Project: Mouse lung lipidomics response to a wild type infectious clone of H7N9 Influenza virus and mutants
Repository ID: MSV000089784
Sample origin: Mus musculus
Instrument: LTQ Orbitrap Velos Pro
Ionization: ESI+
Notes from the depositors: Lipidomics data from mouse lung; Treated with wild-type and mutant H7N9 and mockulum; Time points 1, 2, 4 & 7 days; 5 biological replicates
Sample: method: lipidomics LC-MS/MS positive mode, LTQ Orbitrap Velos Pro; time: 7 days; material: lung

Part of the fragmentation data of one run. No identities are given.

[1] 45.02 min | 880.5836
abundant [>25%] at m/z 183.9447	793.5505	822.6057.
less abundant [5-25%] at m/z 695.6620	794.5927	817.6204	862.6368.
low abundance [<5%] at m/z 184.8994	575.7559	627.6914	636.3656	820.6866	835.7711	863.7346.

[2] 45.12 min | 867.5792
abundant [>25%] at m/z 604.6909	682.6276.
less abundant [5-25%] at m/z 593.7538	603.7543	607.5745	623.6423	668.7155	681.7198	786.8003	807.7871	809.6741	849.0061	849.7502	850.6547.

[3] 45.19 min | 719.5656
abundant [>25%] at m/z 184.0460.
less abundant [5-25%] at m/z 185.0411	702.6464.

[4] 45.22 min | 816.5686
abundant [>25%] at m/z 183.9921	631.6017	647.5608.
less abundant [5-25%] at m/z 185.0577	629.6121	630.6600	757.5868	758.6633	798.6869.
low abundance [<5%] at m/z 599.5519	632.3250	675.5654	797.9384	799.5958.

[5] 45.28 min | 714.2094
abundant [>25%] at m/z 355.0905	371.0637	655.4525.
less abundant [5-25%] at m/z 184.0715	531.5208	573.5879	654.5491	656.3749	695.5653	696.4685.
low abundance [<5%] at m/z 266.9814	393.3233	429.2178	447.1436.

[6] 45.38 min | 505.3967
abundant [>25%] at m/z 459.6772	460.4170	487.4087	488.4743.
less abundant [5-25%] at m/z 207.1472	283.0979	388.2455	416.4648	417.1483	442.3807	445.5264	447.3911	470.3788	497.5860.

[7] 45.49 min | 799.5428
abundant [>25%] at m/z 604.6089	627.5840.
less abundant [5-25%] at m/z 222.0713	603.6439	605.6566	614.6552	626.7924	628.6802	781.6243.
low abundance [<5%] at m/z 184.0994	195.0670	269.2608	341.3428	740.6602.

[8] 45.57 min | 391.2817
abundant [>25%] at m/z 113.0676	148.9514	279.0884.
less abundant [5-25%] at m/z 166.9659	260.9643	373.2778.
low abundance [<5%] at m/z 374.3191.

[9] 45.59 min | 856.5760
abundant [>25%] at m/z 184.0335	671.5813	769.5636.
less abundant [5-25%] at m/z 838.6580.
low abundance [<5%] at m/z 184.8753	526.4412	544.2884	570.4040	577.5933	798.7241.

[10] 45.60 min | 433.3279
abundant [>25%] at m/z 98.9837	149.0224.
less abundant [5-25%] at m/z 208.9518	210.9490.
low abundance [<5%] at m/z 363.0233.

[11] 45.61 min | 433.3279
abundant [>25%] at m/z 85.1000	127.0859	141.0407	275.0561	289.0495	293.1440	307.1373	320.8631	322.9076.
less abundant [5-25%] at m/z 99.0991	148.9481	210.9392	318.8838	415.3639.

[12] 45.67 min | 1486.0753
abundant [>25%] at m/z 730.5715	756.5615.
less abundant [5-25%] at m/z 744.5968	770.6057	1427.2059.
low abundance [<5%] at m/z 731.4117	913.6331	939.7166.

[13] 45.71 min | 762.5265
abundant [>25%] at m/z 577.5869	621.5402.
less abundant [5-25%] at m/z 184.0255.
low abundance [<5%] at m/z 578.4730	622.4515	744.5214.

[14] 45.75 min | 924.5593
abundant [>25%] at m/z 468.4760	653.7399	664.7231	778.6642	789.8060	803.0408	837.7418	864.6888	866.7118	888.7606	906.6932.
less abundant [5-25%] at m/z 537.4603	651.7371	865.6975.

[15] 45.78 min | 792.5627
abundant [>25%] at m/z 184.0062.
less abundant [5-25%] at m/z 607.5925	651.5710.
low abundance [<5%] at m/z 575.6392	605.6237	606.6071.

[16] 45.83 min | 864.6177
abundant [>25%] at m/z 679.6056	846.6534.
less abundant [5-25%] at m/z 184.0542	766.6987	777.5259	779.6450	801.0936	801.8235	806.6697	832.8488	847.7549.
low abundance [<5%] at m/z 554.5006	623.6062	804.5573.

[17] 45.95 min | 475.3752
abundant [>25%] at m/z 99.0617	141.0508	155.0621	169.0453	289.0691	303.0809	307.2424	317.0803.
less abundant [5-25%] at m/z 113.0405	148.9837	321.2549	335.2104	419.2803	457.4849.

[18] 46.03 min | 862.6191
abundant [>25%] at m/z 520.5716	844.7061.
less abundant [5-25%] at m/z 538.6356	677.6355.
low abundance [<5%] at m/z 682.7156	700.6353	803.6793.

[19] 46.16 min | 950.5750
abundant [>25%] at m/z 351.3829	611.8396	617.7019	643.5824	710.7454	780.5439	831.7399	863.7469	890.7377	891.8380	892.6489	900.8624	905.7078	932.8265.

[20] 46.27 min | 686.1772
abundant [>25%] at m/z 223.0621	281.0495	299.0601	355.0678.
less abundant [5-25%] at m/z 184.0723	225.0416	285.0079	341.0158	359.0266	429.0863.
low abundance [<5%] at m/z 149.0437	266.9984	297.0810	361.0248.

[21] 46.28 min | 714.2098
abundant [>25%] at m/z 184.0720	573.4847.
low abundance [<5%] at m/z 101.8696	109.9921	120.9359	121.1014	211.2513	237.2213	273.7083	354.7322	477.1574	536.1265	652.0649	661.0109.

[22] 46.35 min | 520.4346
abundant [>25%] at m/z 475.3586.
less abundant [5-25%] at m/z 264.2347	502.4924.
low abundance [<5%] at m/z 184.0367	476.0024	503.4598.

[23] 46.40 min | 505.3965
abundant [>25%] at m/z 460.3745	487.4930	488.3990.
less abundant [5-25%] at m/z 283.1266	431.2899	442.3722	445.4009	446.3168	447.2502	451.4028	459.4607	486.5392	489.1643	496.5083.

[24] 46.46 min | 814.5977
abundant [>25%] at m/z 629.5834	673.5754.
less abundant [5-25%] at m/z 627.6166	628.6119	756.6113.
low abundance [<5%] at m/z 184.0255	544.3909	630.3700.

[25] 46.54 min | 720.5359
abundant [>25%] at m/z 184.0110	184.9947.
less abundant [5-25%] at m/z 186.0013	336.2085	385.3757	702.6166.
low abundance [<5%] at m/z 596.6039.

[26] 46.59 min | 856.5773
abundant [>25%] at m/z 184.0434	671.6033.
less abundant [5-25%] at m/z 769.6025	797.5637	838.6841.
low abundance [<5%] at m/z 550.4435	796.6205.

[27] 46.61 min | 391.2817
abundant [>25%] at m/z 113.0750	148.9788	279.1152.
less abundant [5-25%] at m/z 166.9314	261.0379	373.3122.
low abundance [<5%] at m/z 374.3831.

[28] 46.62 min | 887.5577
abundant [>25%] at m/z 627.5963.
less abundant [5-25%] at m/z 343.3260	702.6019	802.6782	869.6925.
low abundance [<5%] at m/z 269.1875	341.2498	603.4348	626.7411	628.5431	805.6790	828.6250	829.5134	870.6074.

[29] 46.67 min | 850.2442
abundant [>25%] at m/z 355.0947	815.2048.
less abundant [5-25%] at m/z 221.9706	281.0313	341.0219	371.0799	429.1266	445.1755	503.1299	519.2480	577.0964	650.5391	748.6135	832.6821.

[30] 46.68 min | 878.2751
abundant [>25%] at m/z 355.0690	371.0920	429.0572	815.1008.
less abundant [5-25%] at m/z 267.0175	280.9950	341.1223	445.1053	503.0795	519.1067	577.0782	791.6605	819.5574	860.6218.
